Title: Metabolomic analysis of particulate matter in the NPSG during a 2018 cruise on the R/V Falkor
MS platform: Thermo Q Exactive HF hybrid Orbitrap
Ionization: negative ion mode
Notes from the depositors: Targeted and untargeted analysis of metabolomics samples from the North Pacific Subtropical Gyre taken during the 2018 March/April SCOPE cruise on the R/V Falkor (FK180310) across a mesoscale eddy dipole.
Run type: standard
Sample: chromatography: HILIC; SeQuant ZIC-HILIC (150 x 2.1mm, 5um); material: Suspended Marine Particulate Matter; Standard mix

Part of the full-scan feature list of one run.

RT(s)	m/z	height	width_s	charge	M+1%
902	83.024	2.6e6	7	-	-
902	145.051	1.4e6	9	-	-
902	91.029	1.3e6	10	-	-
902	68.013	1.1e6	6	-	-
902	136.051	9.0e5	10	-	-
902	148.051	8.7e5	9	-	-
902	65.013	8.1e5	6	-	-
902	92.024	8.1e5	8	-	-
902	82.029	7.9e5	6	-	-
902	163.062	7.7e5	10	-	-
915	132.983	2.4e6	26	-	-
917	60.983	9.3e5	15	-	-
922	135.944	2.1e6	82	-	-
922	61.001	1.0e6	30	-	-
924	60.983	1.2e6	6	-	-
924	137.940	9.1e5	101	-	-
928	90.970	2.7e6	112	-	-
934	121.051	8.4e5	10	-	-
935	132.056	1.9e6	14	-	-
935	145.051	1.5e6	6	-	-
935	120.056	1.0e6	6	-	-
935	105.045	9.5e5	6	-	-
942	60.983	9.5e5	12	-	-
951	60.983	9.3e5	13	-	-
956	60.983	9.6e5	12	-	-
956	130.040	9.4e5	5	-	-
959	135.944	1.7e6	35	-	-
977	106.040	8.3e6	7	-	-
977	83.024	2.9e6	6	-	-
977	109.040	2.8e6	8	-	-
977	91.029	1.4e6	8	-	-
977	68.013	1.2e6	7	-	-
977	136.051	1.1e6	6	-	-
977	65.013	1.0e6	8	-	-
977	82.029	9.8e5	7	-	-
977	148.051	9.7e5	7	-	-
977	92.024	9.3e5	7	-	-
977	163.062	7.6e5	7	-	-
977	132.056	1.8e6	7	-	-
979	60.983	9.5e5	28	-	-
989	68.013	1.0e6	5	-	-
1003	60.983	1.0e6	19	-	-
1005	135.944	1.6e6	26	-	-
1006	109.040	2.3e6	6	-	-
1011	109.040	2.9e6	6	1	6
1011	132.056	1.9e6	13	-	-
1011	145.051	1.6e6	6	-	-
1011	163.062	8.8e5	6	-	-
1011	136.051	8.7e5	6	-	-
1011	130.040	7.8e5	6	-	-
1011	118.040	7.7e5	6	-	-
1012	60.983	9.9e5	6	-	-
1030	109.040	1.8e6	15	-	-
1030	68.013	8.3e5	4	-	-
1030	65.013	8.0e5	4	-	-
1030	61.017	7.8e5	13	-	-
1034	94.979	7.8e5	296	-	-
1038	132.983	2.6e6	104	-	-
1038	90.970	2.6e6	32	-	-
1039	135.944	1.8e6	49	-	-
1042	109.040	2.5e6	5	1	4
1042	136.051	7.6e5	5	-	-
1043	68.013	1.1e6	5	-	-
1043	65.013	7.6e5	5	-	-
1048	60.983	1.1e6	5	-	-
1050	145.051	9.3e5	7	-	-
1050	130.040	7.8e5	8	-	-
1050	118.040	7.7e5	4	-	-
1052	60.983	9.5e5	6	-	-
1058	60.983	8.3e5	8	-	-
1063	61.001	9.8e5	5	-	-
1080	135.944	1.6e6	53	-	-
1083	132.983	2.3e6	49	-	-
1083	60.983	1.1e6	18	-	-
1087	90.970	2.4e6	225	-	-
1101	136.051	8.2e5	16	-	-
1113	60.983	1.0e6	6	-	-
1117	106.040	9.3e6	6	1	5
1117	109.040	3.5e6	6	1	5
1117	83.024	3.4e6	5	-	-
1117	91.029	1.7e6	6	-	-
1117	68.013	1.6e6	5	-	-
1117	145.051	1.4e6	6	1	11
1117	136.051	1.2e6	5	-	-
1117	92.024	1.1e6	5	-	-
1117	82.029	1.1e6	5	-	-
1117	120.056	7.8e5	7	-	-
1117	66.009	7.8e5	7	-	-
1118	132.056	1.7e6	6	1	8
1118	148.051	1.1e6	5	-	-
1118	65.013	9.9e5	6	-	-
1118	163.062	8.1e5	6	-	-
1122	132.983	2.2e6	96	-	-
1122	61.001	1.1e6	121	-	-
1126	60.983	1.1e6	12	-	-
1129	109.040	2.1e6	6	1	7
1133	61.995	8.7e6	1285	-	-
1144	60.983	1.0e6	9	-	-
1158	68.013	1.2e6	6	-	-
1158	136.051	1.0e6	13	-	-
